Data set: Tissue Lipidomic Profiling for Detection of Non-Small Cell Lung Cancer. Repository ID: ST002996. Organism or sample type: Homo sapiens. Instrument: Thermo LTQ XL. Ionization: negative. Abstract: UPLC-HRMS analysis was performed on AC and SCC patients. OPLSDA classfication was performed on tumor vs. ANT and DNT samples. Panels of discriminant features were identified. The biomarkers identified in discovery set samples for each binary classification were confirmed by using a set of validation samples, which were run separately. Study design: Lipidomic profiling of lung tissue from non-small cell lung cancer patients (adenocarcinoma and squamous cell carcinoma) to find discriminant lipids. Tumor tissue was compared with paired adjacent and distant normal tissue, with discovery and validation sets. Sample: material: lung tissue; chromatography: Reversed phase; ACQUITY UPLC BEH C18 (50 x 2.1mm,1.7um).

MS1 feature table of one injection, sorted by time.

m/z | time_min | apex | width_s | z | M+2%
742.5023 | 5.60 | 8.7e4 | 9 | - | -
213.0411 | 5.60 | 8.3e4 | 19 | - | -
149.0345 | 5.60 | 7.6e4 | 29 | - | -
788.5471 | 5.62 | 9.7e5 | 15 | - | -
834.5667 | 5.62 | 3.2e5 | 16 | 1 | -
854.5834 | 5.62 | 1.6e5 | 20 | - | -
745.4335 | 5.62 | 1.4e5 | 25 | - | -
130.0861 | 5.62 | 1.4e5 | 29 | - | -
698.9110 | 5.62 | 1.1e5 | 28 | - | -
123.0074 | 5.62 | 9.5e4 | 24 | - | -
183.0666 | 5.62 | 7.7e4 | 21 | - | -
226.8007 | 5.64 | 3.1e5 | 33 | - | -
164.0706 | 5.64 | 1.6e5 | 32 | - | -
197.0659 | 5.64 | 1.0e5 | 25 | - | -
133.0129 | 5.66 | 5.0e5 | 13 | - | -
207.0503 | 5.66 | 2.1e5 | 39 | - | -
131.0350 | 5.66 | 9.5e4 | 14 | - | -
930.5932 | 5.66 | 9.4e4 | 14 | - | -
177.0396 | 5.66 | 7.5e4 | 7 | - | -
789.5513 | 5.68 | 4.1e5 | 16 | 1 | -
808.5512 | 5.68 | 2.5e5 | 15 | 1 | -
918.5482 | 5.68 | 1.4e5 | 10 | 1 | -
840.5301 | 5.68 | 1.1e5 | 9 | - | -
195.0303 | 5.68 | 8.1e4 | 12 | - | -
815.4892 | 5.68 | 7.5e4 | 10 | - | -
248.0822 | 5.68 | 7.3e4 | 16 | - | -
130.0398 | 5.70 | 1.8e5 | 30 | - | -
133.0395 | 5.70 | 1.6e5 | 31 | - | -
171.0190 | 5.70 | 1.4e5 | 37 | - | -
894.5883 | 5.70 | 1.3e5 | 9 | - | -
106.0397 | 5.70 | 1.1e5 | 24 | - | -
137.0344 | 5.70 | 9.1e4 | 28 | - | -
255.8437 | 5.70 | 8.5e4 | 23 | - | -
177.8591 | 5.70 | 8.0e4 | 12 | - | -
1175.7778 | 5.72 | 4.7e5 | 14 | 1 | 39
776.5233 | 5.72 | 3.4e5 | 13 | 1 | -
142.0398 | 5.72 | 1.7e5 | 35 | - | -
163.9071 | 5.72 | 1.1e5 | 15 | - | -
303.2330 | 5.72 | 1.0e5 | 21 | - | -
666.0599 | 5.72 | 9.0e4 | 24 | - | -
215.8371 | 5.72 | 8.6e4 | 20 | - | -
193.0510 | 5.72 | 6.9e4 | 19 | - | -
814.5620 | 5.73 | 3.2e5 | 16 | - | -
318.7373 | 5.73 | 1.5e5 | 25 | - | -
237.0414 | 5.73 | 7.9e4 | 25 | - | -
159.0661 | 5.73 | 7.8e4 | 23 | - | -
110.0233 | 5.73 | 7.2e4 | 16 | - | -
869.4942 | 5.73 | 7.0e4 | 8 | - | -
876.5765 | 5.75 | 1.3e6 | 14 | 1 | 19
1113.6354 | 5.75 | 4.4e5 | 10 | 1 | 39
316.7391 | 5.75 | 3.0e5 | 26 | - | -
946.3999 | 5.75 | 1.2e5 | 9 | - | -
950.4032 | 5.75 | 8.0e4 | 7 | 1 | -
228.7982 | 5.75 | 7.6e4 | 16 | - | -
872.4483 | 5.75 | 7.0e4 | 8 | - | -
151.0390 | 5.75 | 7.0e4 | 10 | - | -
953.5985 | 5.77 | 7.9e5 | 13 | 1 | 19
224.8030 | 5.77 | 4.3e5 | 32 | - | -
144.0443 | 5.77 | 3.2e5 | 18 | - | -
902.5947 | 5.77 | 3.2e5 | 16 | 1 | -
945.5340 | 5.77 | 2.2e5 | 12 | 1 | 37
1089.6295 | 5.77 | 2.1e5 | 19 | 1 | -
122.0234 | 5.77 | 1.5e5 | 35 | - | -
144.0555 | 5.77 | 1.3e5 | 33 | - | -
191.0096 | 5.77 | 1.2e5 | 6 | - | -
922.6123 | 5.77 | 1.1e5 | 14 | - | -
961.5842 | 5.77 | 1.0e5 | 9 | 1 | -
171.0662 | 5.77 | 9.4e4 | 25 | - | -
943.4002 | 5.77 | 8.2e4 | 9 | - | -
120.0554 | 5.77 | 8.1e4 | 16 | - | -
149.0457 | 5.77 | 8.0e4 | 22 | - | -
937.5791 | 5.77 | 7.3e4 | 13 | - | -
157.0396 | 5.79 | 7.7e4 | 19 | - | -
169.0861 | 5.79 | 7.3e4 | 14 | - | -
182.0462 | 5.79 | 7.0e4 | 24 | - | -
836.5816 | 5.81 | 5.2e5 | 14 | 1 | -
636.3860 | 5.81 | 4.3e5 | 6 | 1 | -
129.0544 | 5.81 | 1.8e5 | 31 | - | -
132.0554 | 5.81 | 1.0e5 | 24 | - | -
791.5479 | 5.81 | 8.7e4 | 16 | - | -
708.4885 | 5.81 | 8.3e4 | 8 | - | -
295.2279 | 5.81 | 8.2e4 | 23 | - | -
165.9050 | 5.81 | 7.5e4 | 16 | - | -
233.0466 | 5.81 | 7.2e4 | 28 | - | -
185.0812 | 5.81 | 7.1e4 | 14 | - | -
163.0251 | 5.83 | 3.8e5 | 34 | - | -
123.0187 | 5.83 | 1.0e5 | 32 | - | -
154.0399 | 5.83 | 9.4e4 | 25 | - | -
121.0394 | 5.85 | 2.3e5 | 33 | - | -
134.8636 | 5.85 | 2.0e5 | 6 | - | -
138.0184 | 5.85 | 1.8e5 | 30 | - | -
123.9007 | 5.85 | 1.5e5 | 9 | - | -
131.0352 | 5.85 | 1.3e5 | 7 | - | -
181.0510 | 5.85 | 1.1e5 | 28 | - | -
189.0409 | 5.85 | 8.2e4 | 20 | - | -
194.0351 | 5.85 | 7.3e4 | 10 | - | -
196.0621 | 5.85 | 7.2e4 | 21 | - | -
107.0237 | 5.87 | 2.7e5 | 12 | - | -
122.0346 | 5.87 | 1.2e5 | 30 | - | -
113.9875 | 5.87 | 8.3e4 | 28 | - | -
544.4502 | 5.89 | 1.4e6 | 7 | 1 | 25
135.0300 | 5.89 | 1.1e6 | 27 | - | -
295.0647 | 5.89 | 3.0e5 | 6 | - | -
547.4504 | 5.89 | 2.0e5 | 5 | - | -
235.0624 | 5.89 | 1.7e5 | 8 | - | -
143.0239 | 5.89 | 1.2e5 | 31 | - | -
158.9743 | 5.89 | 1.1e5 | 13 | - | -
532.9256 | 5.89 | 7.2e4 | 14 | - | -
722.5065 | 5.91 | 1.3e6 | 21 | - | -
810.5667 | 5.91 | 2.0e5 | 13 | - | -
508.4733 | 5.91 | 1.9e5 | 9 | - | -
195.0303 | 5.91 | 8.8e4 | 5 | - | -
759.5000 | 5.93 | 5.8e5 | 34 | 1 | -
803.5462 | 5.93 | 1.8e5 | 20 | - | -
134.0459 | 5.93 | 1.2e5 | 38 | - | -
146.0447 | 5.93 | 1.0e5 | 25 | - | -
794.5577 | 5.95 | 4.6e5 | 10 | 1 | 24
690.5084 | 5.95 | 2.9e5 | 10 | - | -
186.8929 | 5.95 | 2.4e5 | 15 | - | -
836.5370 | 5.95 | 1.3e5 | 8 | - | -
832.5135 | 5.95 | 1.1e5 | 7 | - | -
716.4956 | 5.95 | 1.1e5 | 6 | - | -
187.1436 | 5.95 | 1.0e5 | 14 | - | -
791.5927 | 5.97 | 1.3e6 | 16 | 1 | 15
773.6101 | 5.97 | 6.7e5 | 17 | - | -
751.5767 | 5.97 | 2.5e5 | 15 | - | -
742.5040 | 5.97 | 1.2e5 | 9 | - | -
786.5188 | 5.98 | 4.1e5 | 20 | - | -
1068.6696 | 5.98 | 3.5e5 | 17 | 1 | -
281.2486 | 5.98 | 1.2e5 | 14 | - | -
766.5040 | 6.00 | 4.0e5 | 15 | 1 | -
815.5544 | 6.02 | 8.7e5 | 18 | 1 | -
737.5383 | 6.02 | 4.5e5 | 20 | 1 | 32
748.4540 | 6.02 | 1.4e5 | 12 | - | -
534.4885 | 6.04 | 5.6e5 | 16 | 1 | -
742.5410 | 6.04 | 2.0e5 | 13 | - | -
695.4665 | 6.04 | 1.9e5 | 21 | - | -
1070.6756 | 6.04 | 1.1e5 | 13 | - | -
192.8811 | 6.04 | 9.0e4 | 22 | - | -
133.0130 | 6.06 | 1.0e6 | 17 | - | -
843.5404 | 6.06 | 9.6e5 | 12 | 1 | 23
818.5207 | 6.06 | 1.7e5 | 21 | - | -
131.0700 | 6.06 | 1.0e5 | 16 | - | -
707.4869 | 6.08 | 9.8e5 | 10 | 1 | -
572.4622 | 6.08 | 9.3e5 | 10 | 1 | -
715.4935 | 6.08 | 2.3e5 | 18 | - | -
897.5507 | 6.08 | 2.2e5 | 16 | - | -
747.4484 | 6.08 | 2.0e5 | 18 | - | -
662.4027 | 6.08 | 1.8e5 | 14 | - | -
625.5246 | 6.08 | 1.2e5 | 16 | - | -
122.0339 | 6.08 | 1.1e5 | 15 | - | -
764.5213 | 6.10 | 8.1e5 | 19 | 1 | -
766.5406 | 6.10 | 4.3e5 | 16 | - | -
774.4759 | 6.10 | 2.1e5 | 20 | - | -
741.5082 | 6.10 | 2.0e5 | 16 | - | -
129.0543 | 6.10 | 1.9e5 | 7 | - | -
751.5821 | 6.10 | 1.8e5 | 23 | - | -
794.5028 | 6.10 | 1.3e5 | 10 | - | -
193.3850 | 6.12 | 3.6e5 | 21 | - | -
193.6358 | 6.12 | 2.0e5 | 17 | - | -
816.5293 | 6.12 | 1.9e5 | 14 | - | -
146.0447 | 6.12 | 1.1e5 | 15 | - | -
906.6175 | 6.14 | 7.4e5 | 16 | - | -
870.5908 | 6.14 | 5.2e5 | 14 | 1 | -
894.5482 | 6.14 | 4.4e5 | 14 | 1 | -
790.5360 | 6.14 | 4.2e5 | 20 | - | -
624.5221 | 6.14 | 2.9e5 | 16 | - | -
206.6416 | 6.14 | 1.2e5 | 13 | - | -
737.4996 | 6.14 | 1.1e5 | 7 | - | -
133.0129 | 6.16 | 1.3e6 | 6 | - | -
132.0289 | 6.16 | 1.8e5 | 28 | - | -
620.5099 | 6.16 | 1.4e5 | 10 | - | -
186.8809 | 6.16 | 1.1e5 | 20 | - | -
178.9766 | 6.16 | 9.7e4 | 23 | - | -
773.5926 | 6.18 | 3.4e5 | 15 | - | -
142.0497 | 6.18 | 1.5e5 | 19 | - | -
339.2000 | 6.18 | 8.2e4 | 8 | - | -
674.5151 | 6.20 | 2.1e5 | 9 | - | -
928.5930 | 6.20 | 1.8e5 | 13 | - | -
760.5586 | 6.20 | 1.4e5 | 13 | - | -
108.0189 | 6.20 | 1.0e5 | 13 | - | -
137.0344 | 6.20 | 8.2e4 | 27 | - | -
783.5191 | 6.22 | 7.0e5 | 13 | - | -
907.6207 | 6.22 | 4.9e5 | 12 | 1 | -
619.5060 | 6.22 | 3.3e5 | 20 | - | -
768.5172 | 6.22 | 2.2e5 | 22 | - | -
791.4894 | 6.22 | 2.1e5 | 12 | - | -
776.4708 | 6.22 | 2.0e5 | 10 | - | -
905.5786 | 6.22 | 1.7e5 | 7 | - | -
197.0460 | 6.22 | 1.5e5 | 17 | - | -
685.4823 | 6.22 | 1.2e5 | 14 | - | -
117.0187 | 6.22 | 9.2e4 | 12 | - | -
222.0415 | 6.22 | 8.0e4 | 9 | - | -
736.4935 | 6.24 | 2.1e5 | 16 | - | -
165.0185 | 6.24 | 1.6e5 | 19 | - | -
143.0239 | 6.24 | 1.3e5 | 16 | - | -
160.0505 | 6.24 | 1.3e5 | 43 | - | -
303.2328 | 6.24 | 9.8e4 | 16 | - | -
817.5031 | 6.24 | 9.4e4 | 20 | - | -
647.4651 | 6.24 | 8.9e4 | 10 | - | -
255.2329 | 6.24 | 7.8e4 | 10 | - | -
118.0397 | 6.24 | 7.0e4 | 13 | - | -
773.5767 | 6.25 | 5.3e5 | 9 | - | -
820.5740 | 6.25 | 5.1e5 | 22 | 1 | -
717.5269 | 6.25 | 2.3e5 | 15 | - | -
896.6038 | 6.25 | 1.9e5 | 12 | 1 | -
171.0302 | 6.25 | 1.2e5 | 103 | - | -
130.0860 | 6.25 | 1.2e5 | 6 | - | -
187.0251 | 6.25 | 1.1e5 | 13 | - | -
162.9814 | 6.25 | 1.0e5 | 21 | - | -
207.0306 | 6.25 | 9.8e4 | 22 | - | -
182.0460 | 6.25 | 9.3e4 | 29 | - | -
148.0426 | 6.25 | 7.3e4 | 20 | - | -
532.9252 | 6.25 | 6.9e4 | 14 | - | -
235.0624 | 6.27 | 2.0e5 | 34 | - | -
143.0351 | 6.27 | 1.5e5 | 31 | - | -
169.0509 | 6.27 | 1.4e5 | 29 | - | -
122.0346 | 6.27 | 1.4e5 | 25 | - | -
159.0301 | 6.27 | 1.3e5 | 25 | - | -
185.0459 | 6.27 | 1.2e5 | 36 | - | -
161.0346 | 6.27 | 1.1e5 | 23 | - | -
672.4694 | 6.27 | 1.1e5 | 9 | - | -
191.0354 | 6.27 | 9.4e4 | 30 | - | -
223.0618 | 6.27 | 8.9e4 | 13 | - | -
698.9101 | 6.27 | 8.2e4 | 7 | - | -
198.0300 | 6.27 | 7.4e4 | 5 | - | -
834.5665 | 6.29 | 4.7e5 | 8 | 1 | -
847.5335 | 6.29 | 4.2e5 | 14 | 1 | 23
674.4860 | 6.29 | 2.1e5 | 16 | - | -
177.0296 | 6.29 | 1.2e5 | 13 | - | -
229.0250 | 6.29 | 1.1e5 | 23 | - | -
225.0124 | 6.29 | 9.7e4 | 23 | - | -
183.0666 | 6.29 | 7.0e4 | 8 | - | -
295.0646 | 6.31 | 4.2e5 | 25 | - | -
132.0190 | 6.31 | 3.8e5 | 38 | - | -
171.0190 | 6.31 | 1.2e5 | 8 | - | -
196.9836 | 6.31 | 9.6e4 | 43 | - | -
145.0395 | 6.31 | 9.5e4 | 20 | - | -
162.0298 | 6.31 | 8.9e4 | 29 | - | -
196.0509 | 6.31 | 8.0e4 | 7 | - | -
207.0669 | 6.31 | 7.6e4 | 10 | - | -
172.0506 | 6.33 | 1.5e5 | 28 | - | -
249.0784 | 6.33 | 1.4e5 | 34 | - | -
206.9720 | 6.33 | 1.3e5 | 29 | - | -
700.5293 | 6.33 | 1.1e5 | 20 | - | -
154.0399 | 6.33 | 1.1e5 | 19 | - | -
174.0300 | 6.33 | 8.9e4 | 14 | - | -
120.0189 | 6.33 | 6.9e4 | 29 | - | -
673.4822 | 6.35 | 5.3e5 | 21 | - | -
716.5245 | 6.35 | 3.5e5 | 23 | - | -
671.4669 | 6.35 | 2.0e5 | 14 | - | -
131.0351 | 6.35 | 1.9e5 | 19 | - | -
371.1369 | 6.35 | 1.5e5 | 14 | - | -
195.0501 | 6.35 | 1.1e5 | 35 | - | -
239.0281 | 6.35 | 9.9e4 | 20 | - | -
171.0659 | 6.35 | 9.8e4 | 17 | - | -
136.0503 | 6.35 | 7.5e4 | 10 | - | -
157.0396 | 6.35 | 7.2e4 | 6 | - | -
606.5106 | 6.37 | 3.1e5 | 24 | 1 | -
181.0510 | 6.37 | 1.3e5 | 27 | - | -
173.0458 | 6.37 | 1.1e5 | 34 | - | -
295.2277 | 6.37 | 9.4e4 | 8 | - | -
701.5332 | 6.37 | 9.2e4 | 6 | - | -
164.0455 | 6.37 | 7.3e4 | 21 | - | -
878.5925 | 6.39 | 8.6e5 | 21 | 1 | 19
135.0300 | 6.39 | 7.6e5 | 7 | - | -
271.2278 | 6.39 | 1.2e5 | 9 | - | -
197.0658 | 6.39 | 1.1e5 | 28 | - | -
742.5391 | 6.41 | 7.6e5 | 16 | - | -
871.5512 | 6.41 | 3.3e5 | 10 | - | -
157.0508 | 6.41 | 1.9e5 | 27 | - | -
123.9007 | 6.41 | 1.3e5 | 34 | - | -
134.0163 | 6.41 | 1.2e5 | 15 | - | -
697.4812 | 6.41 | 9.9e4 | 8 | - | -
149.0345 | 6.41 | 9.8e4 | 21 | - | -
205.0347 | 6.41 | 9.0e4 | 20 | - | -
698.4841 | 6.41 | 7.4e4 | 9 | - | -
846.5879 | 6.43 | 1.1e6 | 20 | 1 | 20
659.5142 | 6.43 | 6.0e5 | 14 | - | -
792.5302 | 6.43 | 3.9e5 | 17 | 1 | -
115.0023 | 6.43 | 2.2e5 | 24 | - | -
200.6417 | 6.43 | 2.2e5 | 18 | - | -
194.0464 | 6.43 | 1.6e5 | 31 | - | -
674.4942 | 6.43 | 1.5e5 | 8 | - | -
556.4947 | 6.43 | 1.5e5 | 16 | 1 | -
1179.7395 | 6.43 | 1.2e5 | 8 | 1 | -
101.0230 | 6.43 | 9.2e4 | 19 | - | -
661.5203 | 6.43 | 8.7e4 | 6 | - | -
115.0387 | 6.43 | 7.0e4 | 17 | - | -
119.0237 | 6.45 | 3.3e5 | 35 | - | -
812.5372 | 6.45 | 2.5e5 | 7 | - | -
624.4816 | 6.45 | 1.6e5 | 12 | - | -
147.0290 | 6.45 | 1.2e5 | 16 | - | -
200.8925 | 6.45 | 9.0e4 | 18 | - | -
303.2329 | 6.45 | 8.1e4 | 13 | - | -
854.5396 | 6.45 | 7.6e4 | 10 | - | -
108.0189 | 6.45 | 7.6e4 | 23 | - | -
819.5516 | 6.47 | 2.3e5 | 18 | - | -
133.0394 | 6.47 | 1.4e5 | 29 | - | -
195.0303 | 6.47 | 9.1e4 | 22 | - | -
311.2229 | 6.47 | 8.3e4 | 13 | - | -
149.0458 | 6.47 | 8.0e4 | 13 | - | -
275.0400 | 6.47 | 7.6e4 | 12 | - | -
660.5169 | 6.49 | 3.7e5 | 14 | - | -
814.5385 | 6.49 | 7.3e4 | 13 | - | -
872.6018 | 6.51 | 3.3e5 | 19 | - | -
765.5503 | 6.51 | 2.0e5 | 12 | - | -
742.5055 | 6.51 | 1.1e5 | 17 | - | -
698.9114 | 6.51 | 1.1e5 | 23 | - | -
236.0573 | 6.51 | 7.9e4 | 15 | - | -
212.0460 | 6.51 | 7.5e4 | 18 | - | -
135.0300 | 6.52 | 9.0e5 | 20 | - | -
787.5506 | 6.52 | 4.3e5 | 10 | - | -
813.5509 | 6.52 | 1.3e5 | 9 | - | -
845.5654 | 6.52 | 1.2e5 | 15 | - | -
736.5258 | 6.52 | 9.3e4 | 16 | - | -
217.0154 | 6.52 | 9.1e4 | 16 | - | -
874.6086 | 6.52 | 8.5e4 | 13 | - | -
761.5346 | 6.54 | 1.2e6 | 10 | 1 | 13
743.5414 | 6.54 | 3.7e5 | 17 | - | -
881.5763 | 6.54 | 2.7e5 | 10 | 1 | -
813.4913 | 6.54 | 1.0e5 | 7 | - | -
213.0410 | 6.54 | 8.8e4 | 15 | - | -
122.0315 | 6.54 | 8.0e4 | 12 | - | -
744.5641 | 6.56 | 8.7e5 | 16 | 1 | 15
768.5549 | 6.56 | 2.4e5 | 12 | - | -
820.5478 | 6.56 | 2.4e5 | 8 | - | -
132.8666 | 6.56 | 1.9e5 | 9 | - | -
896.5653 | 6.56 | 1.7e5 | 24 | - | -
134.8638 | 6.56 | 1.2e5 | 35 | - | -
734.4992 | 6.58 | 9.6e5 | 14 | 1 | -
788.5552 | 6.58 | 1.9e5 | 8 | - | -
907.5910 | 6.58 | 1.5e5 | 10 | 1 | -
874.5565 | 6.58 | 8.0e4 | 13 | - | -
912.5704 | 6.60 | 8.1e5 | 32 | 1 | -
885.4609 | 6.60 | 4.6e5 | 35 | 1 | -
885.4767 | 6.60 | 2.4e5 | 37 | - | -
873.6055 | 6.60 | 1.8e5 | 22 | - | -
865.5633 | 6.60 | 1.5e5 | 29 | - | -
164.0707 | 6.60 | 1.2e5 | 39 | - | -
803.5002 | 6.60 | 1.1e5 | 20 | - | -
255.2328 | 6.60 | 9.8e4 | 7 | - | -
161.0094 | 6.60 | 9.7e4 | 57 | - | -
221.3894 | 6.62 | 2.0e5 | 31 | - | -
769.5592 | 6.62 | 1.4e5 | 19 | - | -
818.5471 | 6.62 | 1.4e5 | 17 | - | -
897.5676 | 6.62 | 1.2e5 | 13 | - | -
134.0460 | 6.62 | 1.2e5 | 87 | - | -
781.5391 | 6.62 | 1.1e5 | 18 | - | -
774.5876 | 6.62 | 8.2e4 | 8 | - | -
323.0793 | 6.62 | 8.1e4 | 22 | - | -
225.0414 | 6.62 | 8.0e4 | 7 | - | -
689.5597 | 6.64 | 1.9e5 | 19 | 1 | -
221.6402 | 6.64 | 1.1e5 | 30 | - | -
148.0504 | 6.64 | 9.5e4 | 31 | - | -
163.0140 | 6.64 | 8.3e4 | 15 | - | -
911.5655 | 6.66 | 1.4e6 | 31 | - | -
889.5633 | 6.66 | 6.3e5 | 28 | - | -
794.5333 | 6.66 | 2.3e5 | 14 | - | -
708.4993 | 6.66 | 1.4e5 | 21 | - | -
117.0191 | 6.66 | 8.9e4 | 38 | - | -
166.0401 | 6.66 | 7.8e4 | 22 | - | -
339.2000 | 6.66 | 7.0e4 | 21 | - | -
903.5823 | 6.68 | 3.4e5 | 9 | - | -
586.4882 | 6.68 | 2.5e5 | 13 | - | -
773.5891 | 6.68 | 1.1e5 | 6 | - | -
734.5346 | 6.70 | 2.1e5 | 15 | - | -
636.4824 | 6.72 | 4.7e5 | 13 | 1 | -
930.6004 | 6.72 | 4.4e5 | 28 | - | -
863.5990 | 6.72 | 1.2e5 | 22 | - | -
668.5089 | 6.72 | 8.7e4 | 9 | - | -
585.4852 | 6.74 | 5.2e5 | 15 | - | -
558.4656 | 6.74 | 3.4e5 | 13 | - | -
802.4975 | 6.74 | 1.3e5 | 14 | - | -
187.1320 | 6.74 | 7.0e4 | 16 | - | -
522.4895 | 6.76 | 1.4e5 | 15 | - | -
186.8810 | 6.76 | 1.3e5 | 34 | - | -
233.1543 | 6.76 | 7.7e4 | 13 | - | -
297.2436 | 6.76 | 7.1e4 | 16 | - | -
931.6044 | 6.77 | 1.8e5 | 9 | - | -
790.5361 | 6.80 | 4.1e5 | 8 | 1 | -
560.4641 | 6.80 | 1.4e5 | 9 | - | -
145.0032 | 6.80 | 1.0e5 | 9 | - | -
929.5985 | 6.81 | 8.0e5 | 29 | - | -
141.0195 | 6.81 | 5.7e5 | 29 | - | -
1090.6396 | 6.81 | 1.3e5 | 7 | - | -
890.5686 | 6.81 | 9.9e4 | 34 | - | -
880.5996 | 6.81 | 9.8e4 | 6 | - | -
145.0496 | 6.81 | 8.4e4 | 9 | - | -
650.4015 | 6.81 | 8.1e4 | 12 | - | -
135.0300 | 6.83 | 6.8e5 | 7 | - | -
104.0339 | 6.83 | 7.5e4 | 42 | - | -
767.5309 | 6.85 | 2.3e5 | 12 | - | -
600.5211 | 6.85 | 2.0e5 | 25 | - | -
885.6438 | 6.87 | 2.4e5 | 12 | - | -
199.0252 | 6.87 | 9.9e4 | 16 | - | -
177.0296 | 6.87 | 8.6e4 | 7 | - | -
265.1479 | 6.87 | 8.3e4 | 12 | - | -
162.0298 | 6.87 | 7.8e4 | 48 | - | -
109.0393 | 6.89 | 1.1e5 | 29 | - | -
